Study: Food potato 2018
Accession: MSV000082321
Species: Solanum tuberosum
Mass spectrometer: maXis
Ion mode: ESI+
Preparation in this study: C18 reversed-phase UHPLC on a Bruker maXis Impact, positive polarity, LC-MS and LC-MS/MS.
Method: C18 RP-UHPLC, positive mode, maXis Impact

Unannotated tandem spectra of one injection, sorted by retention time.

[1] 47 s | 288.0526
x=105.997 y=0.08
x=123.043 y=0.10
x=135.042 y=0.09
x=162.030 y=0.24
x=163.038 y=1.00
x=164.042 y=0.08
x=164.068 y=0.10
x=165.053 y=0.10
x=192.065 y=0.18
x=228.032 y=0.19

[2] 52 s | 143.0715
x=89.038 y=0.07
x=91.054 y=0.35
x=103.053 y=0.06
x=115.053 y=1.00
x=116.055 y=0.12
x=117.057 y=0.50
x=118.064 y=0.16
x=128.050 y=0.10
x=141.056 y=0.07
x=143.072 y=0.72

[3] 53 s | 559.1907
x=146.059 y=0.11
x=188.069 y=1.00
x=189.073 y=0.13
x=205.096 y=0.28

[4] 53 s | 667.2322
x=146.059 y=0.07
x=188.069 y=1.00
x=189.073 y=0.13
x=205.096 y=0.34
x=206.098 y=0.05

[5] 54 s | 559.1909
x=146.059 y=0.11
x=188.070 y=1.00
x=189.073 y=0.13
x=205.096 y=0.28

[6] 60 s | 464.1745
x=107.050 y=0.05
x=110.026 y=0.05
x=115.040 y=0.05
x=145.046 y=0.06
x=163.038 y=1.00
x=164.041 y=0.08
x=165.055 y=0.10
x=228.031 y=0.41
x=229.036 y=0.06
x=270.042 y=0.12

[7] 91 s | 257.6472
x=84.081 y=0.06
x=115.054 y=0.05
x=123.042 y=0.25
x=142.063 y=0.31
x=143.072 y=0.05
x=144.081 y=0.21
x=145.078 y=0.04
x=170.059 y=1.00
x=188.069 y=0.20

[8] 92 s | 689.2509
x=144.079 y=0.82
x=145.083 y=0.09
x=147.042 y=0.06
x=217.095 y=1.00
x=218.098 y=0.14

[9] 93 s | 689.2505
x=144.079 y=0.91
x=145.082 y=0.12
x=147.042 y=0.05
x=217.095 y=1.00
x=218.098 y=0.12

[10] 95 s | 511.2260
x=144.079 y=1.00
x=145.082 y=0.12
x=147.042 y=0.26
x=217.095 y=0.65
x=218.097 y=0.10
x=293.147 y=0.14

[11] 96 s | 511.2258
x=120.080 y=0.10
x=144.079 y=1.00
x=145.082 y=0.17
x=147.041 y=0.13
x=151.076 y=0.05
x=191.116 y=0.06
x=217.095 y=0.70
x=218.097 y=0.13
x=219.110 y=0.08
x=293.150 y=0.04

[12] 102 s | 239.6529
x=84.080 y=0.36
x=91.052 y=0.06
x=103.053 y=0.22
x=120.079 y=1.00
x=121.086 y=0.05
x=129.101 y=0.23
x=201.123 y=0.04

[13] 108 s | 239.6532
x=84.080 y=0.31
x=86.097 y=0.04
x=103.053 y=0.36
x=120.079 y=1.00
x=121.082 y=0.11
x=129.101 y=0.28
x=201.122 y=0.05
x=218.148 y=0.07

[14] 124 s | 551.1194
x=129.100 y=0.06
x=135.041 y=0.09
x=163.037 y=1.00
x=164.040 y=0.13
x=273.025 y=0.09
x=287.090 y=0.15
x=393.046 y=0.07
x=405.069 y=0.06
x=411.057 y=0.20
x=429.068 y=0.17

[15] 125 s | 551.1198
x=135.044 y=0.05
x=145.026 y=0.05
x=163.038 y=1.00
x=164.041 y=0.17
x=249.025 y=0.05
x=273.023 y=0.09
x=287.088 y=0.11
x=393.044 y=0.08
x=411.056 y=0.16
x=429.070 y=0.19

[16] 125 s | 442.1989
x=129.137 y=0.06
x=135.043 y=0.07
x=145.026 y=0.06
x=162.053 y=0.05
x=163.037 y=1.00
x=164.041 y=0.08
x=222.110 y=0.20
x=293.184 y=0.19
x=294.058 y=0.05
x=367.270 y=0.19

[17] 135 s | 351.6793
x=117.032 y=0.07
x=135.042 y=0.17
x=136.074 y=0.08
x=145.026 y=0.15
x=156.075 y=0.04
x=163.037 y=1.00

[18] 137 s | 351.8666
x=117.032 y=0.05
x=135.042 y=0.15
x=136.075 y=0.05
x=145.026 y=0.13
x=163.037 y=1.00
x=164.040 y=0.05

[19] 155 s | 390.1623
x=120.079 y=0.17
x=123.042 y=0.44
x=130.048 y=0.18
x=165.052 y=0.15
x=179.013 y=0.61
x=222.109 y=1.00
x=223.112 y=0.15
x=293.182 y=0.10
x=310.207 y=0.18
x=366.179 y=0.11

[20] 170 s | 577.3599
x=120.078 y=0.04
x=129.099 y=0.10
x=218.145 y=0.10
x=219.145 y=0.10
x=247.139 y=0.09
x=271.054 y=1.00
x=272.057 y=0.15
x=577.359 y=0.06

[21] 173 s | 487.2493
x=110.069 y=0.06
x=136.072 y=0.10
x=147.040 y=1.00
x=148.044 y=0.05
x=156.073 y=0.18
x=173.125 y=0.36
x=200.099 y=0.06
x=201.119 y=0.08
x=269.154 y=0.05
x=293.096 y=0.30

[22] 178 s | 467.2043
x=120.078 y=0.29
x=129.099 y=0.14
x=142.083 y=0.17
x=166.082 y=0.53
x=167.085 y=0.08
x=187.104 y=1.00
x=188.107 y=0.08
x=207.108 y=0.15
x=215.099 y=0.15
x=253.112 y=0.25

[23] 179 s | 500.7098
x=123.041 y=0.56
x=129.099 y=0.10
x=130.046 y=0.22
x=169.093 y=0.21
x=179.012 y=0.42
x=222.107 y=1.00
x=223.110 y=0.15
x=293.179 y=0.55
x=294.182 y=0.10
x=463.195 y=0.17

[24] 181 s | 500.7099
x=123.041 y=0.11
x=129.099 y=0.13
x=157.129 y=0.24
x=159.088 y=0.69
x=170.056 y=0.18
x=175.115 y=0.11
x=177.050 y=1.00
x=222.107 y=0.13
x=323.105 y=0.35
x=400.187 y=0.17

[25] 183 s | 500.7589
x=86.095 y=0.11
x=130.062 y=0.17
x=132.077 y=0.13
x=157.129 y=0.26
x=159.088 y=1.00
x=160.091 y=0.12
x=170.056 y=0.25
x=175.115 y=0.14
x=177.050 y=0.24
x=400.188 y=0.13

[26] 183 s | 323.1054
x=117.030 y=0.21
x=145.024 y=0.85
x=146.028 y=0.07
x=149.056 y=0.19
x=177.050 y=1.00
x=178.054 y=0.08

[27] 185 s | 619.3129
x=110.068 y=0.28
x=346.706 y=0.37
x=425.204 y=0.34
x=446.725 y=1.00
x=447.226 y=0.52
x=470.261 y=0.28
x=477.979 y=0.18
x=489.269 y=0.21
x=503.265 y=0.20
x=539.993 y=0.52

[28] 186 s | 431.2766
x=72.080 y=0.20
x=128.104 y=0.21
x=129.099 y=0.15
x=136.072 y=0.11
x=155.113 y=0.11
x=173.124 y=1.00
x=174.127 y=0.09
x=183.108 y=0.47
x=201.118 y=0.32
x=231.164 y=0.20

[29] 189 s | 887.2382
x=271.053 y=1.00
x=272.057 y=0.17
x=433.103 y=0.14
x=725.190 y=0.19
x=726.193 y=0.09
x=887.238 y=0.07

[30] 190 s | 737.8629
x=120.077 y=0.07
x=129.098 y=0.08
x=213.082 y=0.07
x=216.093 y=0.06
x=217.128 y=0.11
x=230.107 y=1.00
x=231.111 y=0.12
x=245.123 y=0.08
x=271.051 y=0.07
x=737.860 y=0.55

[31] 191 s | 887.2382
x=271.053 y=1.00
x=272.057 y=0.16
x=433.102 y=0.13
x=725.190 y=0.17
x=726.193 y=0.08
x=887.237 y=0.06

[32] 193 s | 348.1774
x=112.109 y=0.06
x=123.040 y=1.00
x=124.044 y=0.06
x=129.136 y=0.05
x=137.056 y=0.05
x=165.050 y=0.12
x=222.106 y=0.75
x=223.110 y=0.09
x=293.178 y=0.22
x=294.182 y=0.04

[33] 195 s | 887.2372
x=271.053 y=1.00
x=272.056 y=0.18
x=433.102 y=0.17
x=434.105 y=0.04
x=725.189 y=0.19
x=726.192 y=0.08
x=887.237 y=0.09

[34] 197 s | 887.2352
x=271.052 y=1.00
x=272.056 y=0.18
x=433.101 y=0.16
x=434.104 y=0.04
x=725.187 y=0.18
x=726.191 y=0.08
x=887.234 y=0.09

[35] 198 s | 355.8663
x=84.078 y=0.28
x=86.093 y=0.07
x=113.067 y=0.22
x=119.045 y=0.07
x=129.098 y=1.00
x=136.071 y=0.38
x=186.117 y=0.10
x=208.100 y=0.06
x=226.111 y=0.06
x=243.138 y=0.06

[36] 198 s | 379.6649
x=104.050 y=0.17
x=110.067 y=1.00
x=120.077 y=0.34
x=129.098 y=0.22
x=176.112 y=0.25
x=202.102 y=0.21
x=231.118 y=0.33
x=247.126 y=0.13
x=258.092 y=0.12
x=275.118 y=0.21

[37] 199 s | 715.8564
x=86.094 y=0.22
x=157.128 y=1.00
x=172.066 y=0.42
x=185.122 y=0.42
x=243.100 y=0.35
x=299.161 y=0.17
x=314.136 y=0.21
x=356.182 y=0.24
x=677.353 y=0.17
x=715.856 y=0.17

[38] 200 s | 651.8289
x=86.094 y=0.52
x=110.067 y=0.36
x=120.077 y=0.21
x=129.097 y=0.51
x=136.070 y=0.28
x=157.128 y=1.00
x=172.067 y=0.40
x=185.123 y=0.40
x=243.101 y=0.44
x=271.053 y=0.24

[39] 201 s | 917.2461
x=271.053 y=1.00
x=272.056 y=0.17
x=289.063 y=0.06
x=293.094 y=0.04
x=301.062 y=0.18
x=433.102 y=0.16
x=434.105 y=0.04
x=755.197 y=0.18
x=756.201 y=0.08
x=917.245 y=0.08

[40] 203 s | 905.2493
x=121.025 y=0.34
x=147.040 y=1.00
x=148.043 y=0.09
x=271.053 y=0.50
x=275.085 y=0.38
x=289.064 y=0.86
x=290.068 y=0.14
x=293.095 y=0.65
x=294.099 y=0.11
x=433.102 y=0.10

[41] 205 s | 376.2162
x=86.094 y=0.23
x=104.049 y=0.34
x=120.077 y=1.00
x=169.128 y=0.11
x=172.110 y=0.83
x=217.130 y=0.93
x=218.134 y=0.10
x=219.142 y=0.15
x=245.180 y=0.13
x=279.162 y=0.11

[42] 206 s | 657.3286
x=129.098 y=0.34
x=201.048 y=0.42
x=323.082 y=1.00
x=324.086 y=0.25
x=458.146 y=0.22
x=486.139 y=0.31
x=502.237 y=0.15
x=635.812 y=0.15
x=651.655 y=0.14
x=657.329 y=0.43

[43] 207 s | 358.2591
x=86.094 y=1.00
x=87.097 y=0.08
x=120.077 y=0.05
x=132.098 y=0.05
x=145.023 y=0.08
x=177.049 y=0.10
x=199.174 y=0.40
x=227.169 y=0.06
x=245.179 y=0.18

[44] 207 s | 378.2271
x=72.079 y=0.19
x=86.094 y=0.78
x=104.049 y=0.11
x=110.067 y=0.24
x=120.076 y=0.57
x=166.081 y=0.26
x=172.109 y=0.18
x=185.159 y=1.00
x=186.161 y=0.13
x=217.129 y=0.15

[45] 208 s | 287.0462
x=121.025 y=0.10
x=151.052 y=0.04
x=153.014 y=0.15
x=165.013 y=0.04
x=183.077 y=0.07
x=213.049 y=0.03
x=231.059 y=0.02
x=241.043 y=0.03
x=258.043 y=0.03
x=287.046 y=1.00

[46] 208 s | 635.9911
x=86.094 y=0.21
x=120.077 y=0.32
x=129.097 y=1.00
x=130.045 y=0.37
x=147.071 y=0.46
x=183.144 y=0.26
x=201.116 y=0.28
x=276.162 y=0.23
x=326.162 y=0.34
x=502.279 y=0.21

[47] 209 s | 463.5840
x=84.078 y=0.39
x=86.094 y=0.45
x=120.076 y=0.88
x=129.098 y=1.00
x=147.108 y=0.50
x=185.158 y=0.37
x=201.116 y=0.98
x=207.107 y=0.47
x=326.164 y=0.35
x=381.202 y=0.39

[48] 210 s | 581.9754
x=86.094 y=0.29
x=129.098 y=1.00
x=130.045 y=0.25
x=147.071 y=0.34
x=185.159 y=0.36
x=201.117 y=0.28
x=326.162 y=0.27
x=358.162 y=0.24
x=570.307 y=0.70
x=571.310 y=0.23

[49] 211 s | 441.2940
x=86.094 y=0.28
x=116.067 y=0.36
x=185.159 y=1.00
x=186.162 y=0.12
x=213.153 y=0.57
x=214.156 y=0.06
x=229.148 y=0.27

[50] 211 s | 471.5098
x=84.079 y=0.37
x=86.094 y=0.20
x=120.078 y=0.10
x=129.098 y=1.00
x=136.071 y=0.44
x=263.132 y=0.11
x=292.158 y=0.11
x=345.168 y=0.18
x=430.255 y=0.16
x=458.247 y=0.15

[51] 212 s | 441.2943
x=72.079 y=0.04
x=86.094 y=0.34
x=116.067 y=0.42
x=185.159 y=1.00
x=186.162 y=0.13
x=213.153 y=0.55
x=214.156 y=0.07
x=229.147 y=0.24

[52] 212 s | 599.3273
x=86.094 y=0.13
x=129.098 y=0.14
x=173.123 y=0.53
x=174.125 y=0.07
x=187.102 y=1.00
x=188.105 y=0.10
x=201.117 y=0.10
x=287.089 y=0.14
x=372.175 y=0.08
x=585.281 y=0.08

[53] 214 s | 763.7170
x=346.704 y=0.19
x=360.701 y=0.16
x=446.722 y=1.00
x=447.224 y=0.53
x=447.726 y=0.15
x=489.265 y=0.22
x=489.765 y=0.14
x=503.262 y=0.34
x=503.764 y=0.18
x=763.716 y=0.12

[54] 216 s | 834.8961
x=120.077 y=0.63
x=129.098 y=0.29
x=165.096 y=0.35
x=173.123 y=1.00
x=201.116 y=0.94
x=276.126 y=0.96
x=347.161 y=0.46
x=734.844 y=0.36
x=763.344 y=0.40
x=834.893 y=0.48

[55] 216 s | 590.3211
x=86.094 y=0.43
x=110.067 y=0.32
x=120.076 y=0.41
x=129.098 y=1.00
x=136.071 y=0.47
x=173.124 y=0.23
x=177.080 y=0.27
x=187.102 y=1.00
x=446.721 y=0.71
x=447.224 y=0.46

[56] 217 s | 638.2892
x=222.106 y=1.00
x=223.109 y=0.13
x=236.122 y=0.08
x=293.177 y=0.79
x=294.181 y=0.15
x=456.236 y=0.79
x=457.232 y=0.32
x=474.246 y=0.81
x=475.250 y=0.25
x=638.289 y=0.33

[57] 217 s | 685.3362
x=136.071 y=0.30
x=199.175 y=0.08
x=233.085 y=0.15
x=250.111 y=0.15
x=261.080 y=0.13
x=278.106 y=1.00
x=279.109 y=0.16
x=346.167 y=0.07
x=391.187 y=0.40
x=392.190 y=0.09

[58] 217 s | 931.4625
x=147.040 y=0.15
x=212.095 y=0.11
x=245.121 y=0.11
x=271.051 y=0.15
x=293.094 y=0.12
x=299.126 y=0.14
x=616.314 y=0.35
x=617.314 y=0.10
x=821.899 y=0.10
x=931.463 y=1.00

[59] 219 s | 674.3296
x=129.097 y=0.38
x=130.045 y=0.52
x=136.071 y=0.37
x=147.072 y=0.74
x=200.098 y=0.44
x=260.152 y=0.30
x=263.130 y=0.48
x=271.168 y=0.27
x=299.162 y=0.26
x=360.181 y=1.00

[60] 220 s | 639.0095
x=86.094 y=0.42
x=120.076 y=0.23
x=129.097 y=1.00
x=130.046 y=0.26
x=147.071 y=0.35
x=157.129 y=0.50
x=185.122 y=0.68
x=276.162 y=0.27
x=298.203 y=0.31
x=474.244 y=0.30

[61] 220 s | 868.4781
x=213.152 y=0.01
x=702.313 y=0.01
x=866.462 y=0.05
x=868.479 y=1.00

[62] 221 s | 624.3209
x=120.077 y=0.07
x=129.098 y=0.05
x=166.081 y=0.11
x=185.159 y=0.05
x=253.111 y=0.12
x=326.162 y=0.06
x=539.990 y=0.12
x=558.002 y=0.05
x=570.308 y=0.06
x=622.010 y=1.00

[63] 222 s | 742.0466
x=86.094 y=0.16
x=129.096 y=0.25
x=197.122 y=0.26
x=263.131 y=0.59
x=472.275 y=1.00
x=473.277 y=0.25
x=738.423 y=0.22
x=739.413 y=0.20
x=740.434 y=0.46
x=742.044 y=0.29

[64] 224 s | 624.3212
x=539.990 y=0.11
x=622.011 y=1.00

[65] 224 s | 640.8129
x=86.094 y=0.32
x=120.076 y=0.23
x=129.098 y=1.00
x=136.071 y=0.23
x=147.071 y=0.24
x=157.128 y=0.31
x=185.122 y=0.47
x=186.080 y=0.21
x=298.203 y=0.24
x=326.161 y=0.24

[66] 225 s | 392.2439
x=86.095 y=0.31
x=120.077 y=1.00
x=121.081 y=0.08
x=166.080 y=0.07
x=199.175 y=0.17
x=233.159 y=0.11
x=279.162 y=0.09

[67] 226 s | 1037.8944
x=159.087 y=0.13
x=221.097 y=0.39
x=249.091 y=0.58
x=320.127 y=0.20
x=435.151 y=0.57
x=436.155 y=0.13
x=1033.391 y=0.09
x=1033.639 y=0.09
x=1033.888 y=0.09
x=1037.893 y=1.00

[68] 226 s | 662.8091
x=70.064 y=0.08
x=120.078 y=0.08
x=129.099 y=0.13
x=173.124 y=0.43
x=201.118 y=0.13
x=230.072 y=0.08
x=263.133 y=1.00
x=264.136 y=0.18
x=359.112 y=0.07
x=602.226 y=0.06

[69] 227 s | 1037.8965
x=110.068 y=0.12
x=159.087 y=0.22
x=175.104 y=0.13
x=221.097 y=0.63
x=249.092 y=1.00
x=250.095 y=0.15
x=320.128 y=0.36
x=435.152 y=0.86
x=436.155 y=0.18
x=1037.896 y=0.96

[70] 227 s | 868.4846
x=866.469 y=0.86
x=868.484 y=1.00

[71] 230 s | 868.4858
x=866.469 y=0.04
x=868.487 y=1.00

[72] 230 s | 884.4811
x=271.054 y=0.06
x=378.307 y=0.03
x=379.311 y=0.01
x=433.104 y=0.01
x=725.193 y=0.01
x=866.470 y=0.02
x=880.471 y=0.02
x=881.471 y=0.03
x=882.465 y=0.04
x=884.481 y=1.00

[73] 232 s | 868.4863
x=129.099 y=0.01
x=226.150 y=0.01
x=864.458 y=0.01
x=865.457 y=0.01
x=866.469 y=0.03
x=868.487 y=1.00

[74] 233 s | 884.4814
x=114.088 y=0.01
x=129.051 y=0.02
x=147.062 y=0.01
x=253.190 y=0.02
x=271.200 y=0.01
x=396.318 y=0.01
x=414.329 y=0.02
x=866.471 y=0.01
x=867.476 y=0.01
x=884.482 y=1.00

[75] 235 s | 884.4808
x=85.027 y=0.01
x=114.088 y=0.01
x=129.052 y=0.02
x=147.061 y=0.02
x=253.189 y=0.03
x=271.199 y=0.01
x=396.319 y=0.01
x=414.328 y=0.02
x=866.471 y=0.02
x=884.481 y=1.00

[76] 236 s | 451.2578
x=85.026 y=0.09
x=129.052 y=0.07
x=253.189 y=0.13
x=271.200 y=0.10
x=396.322 y=0.07
x=414.328 y=1.00
x=415.331 y=0.28
x=416.335 y=0.05

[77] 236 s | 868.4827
x=866.467 y=0.18
x=868.483 y=1.00

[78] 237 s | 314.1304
x=98.972 y=0.19
x=117.030 y=0.20
x=121.061 y=0.67
x=145.024 y=0.77
x=158.992 y=0.16
x=177.048 y=1.00
x=213.000 y=0.18
x=219.010 y=0.24
x=279.032 y=0.16
x=312.262 y=0.21

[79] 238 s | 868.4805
x=866.464 y=0.02
x=868.480 y=1.00

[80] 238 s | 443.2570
x=85.026 y=0.05
x=129.050 y=0.04
x=398.330 y=1.00
x=399.334 y=0.32
x=400.336 y=0.04

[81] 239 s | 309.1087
x=71.047 y=0.08
x=75.043 y=0.06
x=83.047 y=0.07
x=85.026 y=1.00
x=97.026 y=0.08
x=101.056 y=0.06
x=127.035 y=0.06
x=129.050 y=0.47
x=147.060 y=0.31
x=171.059 y=0.06

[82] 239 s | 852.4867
x=850.471 y=0.04
x=852.488 y=1.00

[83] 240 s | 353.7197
x=85.026 y=0.41
x=98.094 y=1.00
x=129.053 y=0.41
x=147.062 y=0.34
x=163.035 y=0.20

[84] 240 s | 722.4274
x=164.065 y=0.03
x=231.166 y=0.03
x=325.096 y=0.03
x=395.286 y=0.04
x=413.294 y=0.09
x=414.300 y=0.03
x=720.399 y=0.03
x=722.427 y=1.00

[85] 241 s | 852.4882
x=852.490 y=1.00
x=852.879 y=0.03
x=852.981 y=0.02

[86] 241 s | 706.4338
x=704.420 y=0.01
x=706.434 y=1.00

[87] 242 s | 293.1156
x=71.047 y=0.19
x=83.048 y=0.45
x=85.027 y=1.00
x=99.042 y=0.17
x=111.040 y=0.88
x=125.056 y=0.15
x=127.034 y=0.18
x=129.050 y=0.65
x=153.051 y=0.72
x=171.061 y=0.47

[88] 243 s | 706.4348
x=704.421 y=0.07
x=706.435 y=1.00

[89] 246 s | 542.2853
x=84.078 y=0.24
x=102.053 y=0.24
x=129.100 y=0.40
x=136.072 y=1.00
x=237.117 y=0.26
x=307.152 y=0.39
x=316.153 y=0.26
x=341.133 y=0.19
x=358.164 y=0.34
x=455.216 y=0.15

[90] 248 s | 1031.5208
x=129.051 y=0.39
x=147.061 y=0.44
x=253.189 y=0.45
x=271.199 y=0.28
x=397.302 y=0.29
x=415.312 y=0.51
x=869.470 y=1.00
x=870.476 y=0.48
x=871.477 y=0.14
x=1031.521 y=0.29

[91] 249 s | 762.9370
x=86.095 y=0.43
x=169.093 y=0.42
x=173.125 y=0.70
x=187.140 y=0.41
x=215.134 y=0.26
x=245.179 y=0.39
x=252.129 y=1.00
x=270.139 y=0.70
x=514.313 y=0.63
x=631.845 y=0.30

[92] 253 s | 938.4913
x=894.503 y=0.05
x=895.507 y=0.03
x=896.510 y=0.01
x=938.492 y=1.00

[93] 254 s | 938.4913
x=129.099 y=0.01
x=218.145 y=0.01
x=894.504 y=0.08
x=895.506 y=0.04
x=896.509 y=0.01
x=935.464 y=0.02
x=935.968 y=0.03
x=936.472 y=0.01
x=936.967 y=0.01
x=938.492 y=1.00

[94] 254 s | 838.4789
x=838.478 y=1.00

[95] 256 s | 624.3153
x=477.980 y=0.04
x=539.995 y=0.11
x=622.016 y=1.00

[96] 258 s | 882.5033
x=129.052 y=0.01
x=129.100 y=0.01
x=203.175 y=0.01
x=228.129 y=0.01
x=271.057 y=0.01
x=880.483 y=0.03
x=882.504 y=1.00

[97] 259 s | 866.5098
x=86.095 y=0.01
x=116.068 y=0.01
x=120.078 y=0.01
x=187.139 y=0.01
x=217.128 y=0.01
x=245.122 y=0.01
x=509.266 y=0.01
x=864.493 y=0.02
x=866.508 y=1.00

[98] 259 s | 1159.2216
x=228.129 y=0.75
x=542.247 y=0.43
x=655.324 y=0.34
x=673.374 y=0.97
x=772.440 y=0.53
x=900.499 y=0.62
x=971.533 y=1.00
x=972.531 y=0.49
x=1084.617 y=0.49
x=1159.224 y=0.72

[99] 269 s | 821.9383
x=120.078 y=0.93
x=229.113 y=1.00
x=258.103 y=0.46
x=276.128 y=0.78
x=326.164 y=0.42
x=357.169 y=0.73
x=375.179 y=0.63
x=455.247 y=0.65
x=584.329 y=0.54
x=821.938 y=0.67

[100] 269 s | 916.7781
x=631.764 y=0.48
x=632.267 y=0.49
x=673.375 y=1.00
x=761.802 y=0.64
x=762.303 y=0.49
x=772.442 y=0.61
x=818.345 y=0.39
x=818.844 y=0.38
x=900.497 y=0.70
x=901.501 y=0.42
